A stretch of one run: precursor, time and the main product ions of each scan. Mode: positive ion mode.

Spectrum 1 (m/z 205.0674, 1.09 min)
  54.066(85)
  96.040(56)
  111.018(75)
  130.045(82)
  131.972(59)
  149.964(67)
  153.956(62)
  157.041(78)
  172.109(56)
  186.074(78)
  187.061(62)
  187.153(56)
  188.054(105)
  191.125(78)
  193.064(97)
  203.069(71)
  203.151(55)
  205.067(999)

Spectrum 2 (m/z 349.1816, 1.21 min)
  102.952(122)
  121.144(82)
  136.057(129)
  143.115(84)
  156.085(142)
  182.005(87)
  205.102(77)
  206.081(85)
  211.974(77)
  222.115(75)
  276.207(79)
  308.091(102)
  311.155(75)
  322.041(75)
  330.186(82)
  333.078(89)
  347.206(84)
  349.183(999)

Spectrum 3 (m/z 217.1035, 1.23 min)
  71.056(61)
  74.981(70)
  102.051(61)
  117.054(63)
  117.149(78)
  140.029(87)
  147.025(57)
  157.123(75)
  159.090(56)
  171.152(68)
  173.092(86)
  176.944(57)
  183.965(60)
  201.783(64)
  215.017(95)
  215.105(74)
  215.125(209)
  217.105(999)

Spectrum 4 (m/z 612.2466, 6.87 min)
  97.028(79)
  103.035(84)
  114.857(70)
  127.043(91)
  128.073(73)
  169.055(79)
  172.096(133)
  187.062(97)
  188.069(68)
  190.007(83)
  190.108(506)
  191.111(131)
  214.109(83)
  371.189(73)
  432.971(68)
  433.406(78)
  587.960(68)
  612.248(999)

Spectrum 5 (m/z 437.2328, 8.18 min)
  111.100(63)
  136.005(56)
  233.907(57)
  234.166(52)
  240.044(62)
  300.039(73)
  312.969(49)
  320.924(53)
  323.038(59)
  359.363(44)
  391.085(51)
  397.162(57)
  435.190(48)
  437.236(999)

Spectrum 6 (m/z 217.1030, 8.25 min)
  128.122(59)
  135.051(65)
  146.902(65)
  147.003(62)
  153.016(60)
  160.081(73)
  171.929(74)
  176.944(76)
  177.005(81)
  183.035(73)
  184.038(67)
  192.995(62)
  201.026(73)
  207.036(60)
  215.065(73)
  215.088(70)
  215.123(164)
  217.104(999)

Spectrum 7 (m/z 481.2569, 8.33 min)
  252.743(115)
  289.068(88)
  329.166(105)
  336.180(88)
  351.991(79)
  366.301(126)
  406.185(99)
  409.219(108)
  409.880(92)
  434.048(85)
  460.142(94)
  460.906(83)
  478.143(130)
  481.260(999)

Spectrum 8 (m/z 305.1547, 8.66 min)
  139.070(97)
  151.102(84)
  154.985(99)
  171.126(73)
  194.952(80)
  201.885(84)
  209.869(103)
  227.878(82)
  231.054(97)
  244.987(80)
  247.045(86)
  254.029(78)
  255.178(90)
  269.934(90)
  280.850(84)
  303.070(103)
  303.136(73)
  305.156(999)

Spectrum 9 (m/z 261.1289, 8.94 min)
  135.115(58)
  173.089(65)
  180.133(65)
  183.072(77)
  196.846(55)
  198.929(63)
  203.838(66)
  205.772(70)
  209.955(68)
  216.210(52)
  216.957(58)
  217.060(52)
  244.941(63)
  246.948(63)
  254.908(52)
  255.850(76)
  259.175(102)
  261.131(999)

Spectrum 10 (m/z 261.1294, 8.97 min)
  80.073(45)
  117.947(45)
  131.001(41)
  143.999(39)
  144.961(45)
  155.972(41)
  165.951(41)
  204.970(39)
  237.915(56)
  239.970(44)
  253.027(46)
  259.116(49)
  261.131(999)

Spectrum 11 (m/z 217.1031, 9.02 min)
  62.996(72)
  76.976(87)
  110.030(93)
  111.056(74)
  132.855(66)
  135.085(93)
  141.003(66)
  153.938(85)
  162.132(64)
  173.050(125)
  180.959(88)
  187.125(63)
  200.003(85)
  215.094(69)
  215.120(58)
  217.103(999)

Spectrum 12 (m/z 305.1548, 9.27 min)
  133.064(80)
  138.097(82)
  212.048(77)
  221.922(114)
  221.969(92)
  242.046(75)
  245.894(102)
  251.058(80)
  251.084(88)
  262.914(79)
  263.750(84)
  263.905(186)
  267.048(75)
  282.038(116)
  284.903(88)
  287.162(108)
  303.198(84)
  305.158(999)

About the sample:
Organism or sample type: Peltigera hymenina (lichen)
MS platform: maXis
This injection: method: UHPLC C18, Maxis Q-TOF, positive ESI; material: lichen surface scrape; extract: 50:50 acetonitrile/water
Data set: Peltigera sp Lichen Average Surface Scrape
Accession: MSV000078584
